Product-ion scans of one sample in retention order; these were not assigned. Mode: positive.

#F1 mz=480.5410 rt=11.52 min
1) 141.165 | 37
2) 214.252 | 37
3) 228.236 | 38
4) 228.266 | 34
5) 273.945 | 43
6) 297.135 | 46
7) 301.006 | 38
8) 315.155 | 44
9) 329.165 | 41
10) 341.353 | 37
11) 343.190 | 80
12) 382.405 | 42
13) 416.339 | 38
14) 426.494 | 39
15) 441.298 | 100
16) 442.312 | 40
17) 443.128 | 58
18) 447.070 | 38
19) 477.265 | 43
20) 478.157 | 32
21) 478.404 | 42
22) 478.483 | 52

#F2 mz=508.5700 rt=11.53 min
1) 254.244 | 3
2) 256.263 | 7
3) 256.304 | 4
4) 270.316 | 4
5) 284.293 | 7
6) 328.978 | 3
7) 329.172 | 3
8) 371.164 | 5
9) 439.145 | 4
10) 442.296 | 5
11) 460.230 | 3
12) 461.353 | 3
13) 469.328 | 100
14) 470.332 | 30
15) 471.329 | 5
16) 505.354 | 6
17) 506.316 | 4
18) 506.795 | 3

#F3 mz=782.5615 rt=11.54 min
1) 160.988 | 11
2) 195.081 | 11
3) 199.014 | 9
4) 226.956 | 9
5) 270.980 | 9
6) 273.181 | 10
7) 274.182 | 8
8) 293.200 | 9
9) 317.022 | 9
10) 329.024 | 15
11) 337.106 | 16
12) 349.288 | 9
13) 350.207 | 8
14) 389.854 | 8
15) 403.211 | 8
16) 455.308 | 11
17) 485.329 | 12
18) 529.217 | 8
19) 555.221 | 51
20) 556.221 | 25
21) 583.256 | 15
22) 606.078 | 9
23) 606.542 | 27
24) 607.546 | 18
25) 650.436 | 11
26) 710.964 | 8
27) 721.969 | 8
28) 743.544 | 12
29) 744.554 | 10
30) 778.552 | 11
31) 778.622 | 8
32) 779.511 | 28
33) 779.630 | 11
34) 779.819 | 9
35) 780.537 | 12
36) 782.572 | 100

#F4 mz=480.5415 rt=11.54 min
1) 172.117 | 13
2) 226.948 | 9
3) 245.104 | 9
4) 271.280 | 9
5) 283.321 | 9
6) 301.175 | 10
7) 337.214 | 12
8) 343.125 | 8
9) 343.201 | 15
10) 346.360 | 9
11) 417.301 | 9
12) 433.334 | 19
13) 441.294 | 24
14) 442.297 | 18
15) 477.477 | 22
16) 478.226 | 10
17) 478.272 | 11
18) 478.490 | 13
19) 478.552 | 14
20) 478.966 | 10
21) 480.545 | 100

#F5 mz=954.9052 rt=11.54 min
1) 129.089 | 5
2) 226.952 | 17
3) 311.871 | 6
4) 362.924 | 9
5) 380.900 | 6
6) 430.908 | 6
7) 439.654 | 7
8) 441.295 | 8
9) 455.314 | 5
10) 465.204 | 5
11) 469.347 | 6
12) 470.345 | 9
13) 494.564 | 73
14) 495.566 | 41
15) 496.581 | 10
16) 499.351 | 7
17) 508.581 | 14
18) 509.584 | 9
19) 512.451 | 5
20) 522.597 | 100
21) 523.596 | 35
22) 524.599 | 9
23) 536.249 | 5
24) 622.675 | 6
25) 680.446 | 6
26) 684.474 | 5
27) 686.446 | 5
28) 725.341 | 5
29) 725.432 | 6
30) 755.434 | 5
31) 783.419 | 6
32) 787.573 | 6
33) 817.462 | 5
34) 874.615 | 6
35) 875.617 | 5
36) 951.572 | 6

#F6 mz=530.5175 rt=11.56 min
1) 123.941 | 20
2) 127.147 | 23
3) 175.024 | 23
4) 179.112 | 21
5) 226.952 | 100
6) 242.922 | 26
7) 247.177 | 20
8) 270.287 | 22
9) 291.288 | 22
10) 314.340 | 25
11) 347.323 | 21
12) 377.177 | 21
13) 427.377 | 20
14) 455.310 | 48
15) 456.327 | 30
16) 459.372 | 29
17) 469.325 | 15
18) 470.756 | 22
19) 487.965 | 20
20) 495.334 | 22
21) 527.419 | 25
22) 528.406 | 17
23) 528.491 | 27
24) 528.545 | 45
25) 528.622 | 21

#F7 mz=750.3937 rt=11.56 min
1) 158.967 | 5
2) 226.952 | 8
3) 259.974 | 5
4) 298.312 | 5
5) 304.989 | 4
6) 319.215 | 5
7) 333.199 | 4
8) 335.080 | 5
9) 369.250 | 5
10) 428.279 | 5
11) 470.398 | 5
12) 494.564 | 5
13) 495.564 | 5
14) 525.524 | 4
15) 540.371 | 4
16) 611.496 | 4
17) 653.326 | 5
18) 680.454 | 8
19) 693.353 | 8
20) 694.346 | 9
21) 695.347 | 6
22) 708.485 | 5
23) 709.376 | 100
24) 710.379 | 53
25) 711.107 | 5
26) 711.160 | 4
27) 711.382 | 62
28) 712.379 | 27
29) 713.385 | 13
30) 746.845 | 17
31) 747.844 | 12
32) 748.456 | 13
33) 748.566 | 5
34) 748.618 | 6
35) 748.864 | 5
36) 750.402 | 7

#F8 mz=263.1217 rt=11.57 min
1) 77.908 | 5
2) 126.889 | 3
3) 130.090 | 4
4) 131.925 | 3
5) 143.082 | 4
6) 210.156 | 5
7) 220.173 | 3
8) 221.972 | 4
9) 251.983 | 5
10) 261.131 | 100

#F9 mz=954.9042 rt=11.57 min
1) 162.093 | 6
2) 295.938 | 5
3) 388.891 | 7
4) 434.897 | 6
5) 438.503 | 10
6) 439.499 | 6
7) 447.903 | 6
8) 452.518 | 8
9) 459.184 | 5
10) 461.237 | 8
11) 462.075 | 8
12) 471.283 | 6
13) 490.472 | 6
14) 491.426 | 7
15) 493.250 | 5
16) 494.563 | 100
17) 495.568 | 47
18) 496.569 | 22
19) 497.573 | 6
20) 508.577 | 34
21) 509.581 | 14
22) 520.577 | 7
23) 522.595 | 86
24) 522.895 | 6
25) 523.595 | 55
26) 556.795 | 5
27) 585.219 | 6
28) 678.442 | 6
29) 694.773 | 6
30) 730.607 | 7
31) 784.441 | 6
32) 816.436 | 6
33) 821.384 | 6
34) 858.552 | 7
35) 875.627 | 8
36) 891.889 | 6

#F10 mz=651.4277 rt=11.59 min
1) 157.061 | 21
2) 164.920 | 25
3) 184.903 | 26
4) 211.128 | 38
5) 213.143 | 20
6) 216.120 | 24
7) 295.254 | 24
8) 334.246 | 26
9) 353.286 | 25
10) 366.399 | 20
11) 377.281 | 22
12) 379.891 | 20
13) 385.145 | 24
14) 395.184 | 23
15) 413.145 | 21
16) 417.301 | 22
17) 420.214 | 21
18) 439.245 | 21
19) 463.309 | 33
20) 464.299 | 39
21) 511.281 | 71
22) 511.991 | 20
23) 513.298 | 20
24) 514.890 | 20
25) 516.884 | 35
26) 564.617 | 21
27) 590.444 | 20
28) 610.318 | 21
29) 647.529 | 22
30) 648.039 | 25
31) 648.425 | 53
32) 648.478 | 58
33) 649.432 | 47
34) 649.449 | 42
35) 649.501 | 35
36) 651.437 | 100

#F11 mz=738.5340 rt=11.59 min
1) 213.071 | 9
2) 226.951 | 18
3) 228.945 | 9
4) 235.135 | 10
5) 252.129 | 10
6) 269.993 | 8
7) 277.145 | 13
8) 287.125 | 11
9) 306.179 | 9
10) 308.156 | 9
11) 363.332 | 8
12) 430.915 | 10
13) 435.229 | 8
14) 460.785 | 10
15) 471.348 | 9
16) 480.547 | 9
17) 485.299 | 16
18) 494.580 | 14
19) 526.437 | 8
20) 529.345 | 8
21) 534.927 | 8
22) 537.881 | 10
23) 562.518 | 13
24) 563.524 | 11
25) 595.387 | 9
26) 672.448 | 9
27) 672.913 | 9
28) 675.451 | 9
29) 701.413 | 9
30) 735.479 | 19
31) 735.522 | 15
32) 736.471 | 10
33) 736.516 | 22
34) 736.617 | 11
35) 737.000 | 10
36) 738.544 | 100

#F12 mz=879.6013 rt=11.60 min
1) 158.967 | 10
2) 214.121 | 9
3) 226.952 | 16
4) 265.967 | 9
5) 287.108 | 9
6) 300.899 | 7
7) 311.284 | 9
8) 315.228 | 8
9) 337.254 | 7
10) 353.290 | 8
11) 361.233 | 8
12) 372.162 | 10
13) 402.955 | 8
14) 417.073 | 9
15) 420.270 | 7
16) 427.966 | 8
17) 438.502 | 30
18) 439.504 | 8
19) 443.295 | 8
20) 456.931 | 9
21) 511.545 | 8
22) 548.441 | 8
23) 597.326 | 9
24) 640.442 | 8
25) 680.506 | 8
26) 742.418 | 9
27) 747.473 | 8
28) 760.550 | 8
29) 808.976 | 9
30) 811.446 | 9
31) 843.584 | 8
32) 859.608 | 7
33) 874.897 | 11
34) 877.607 | 9
35) 877.709 | 11
36) 879.611 | 100

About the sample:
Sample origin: Cyanobacteria
Instrument: maXis
Preparation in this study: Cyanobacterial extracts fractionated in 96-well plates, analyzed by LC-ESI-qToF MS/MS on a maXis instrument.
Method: LC-ESI-qToF MS/MS, maXis
Project: Cyanobacteria
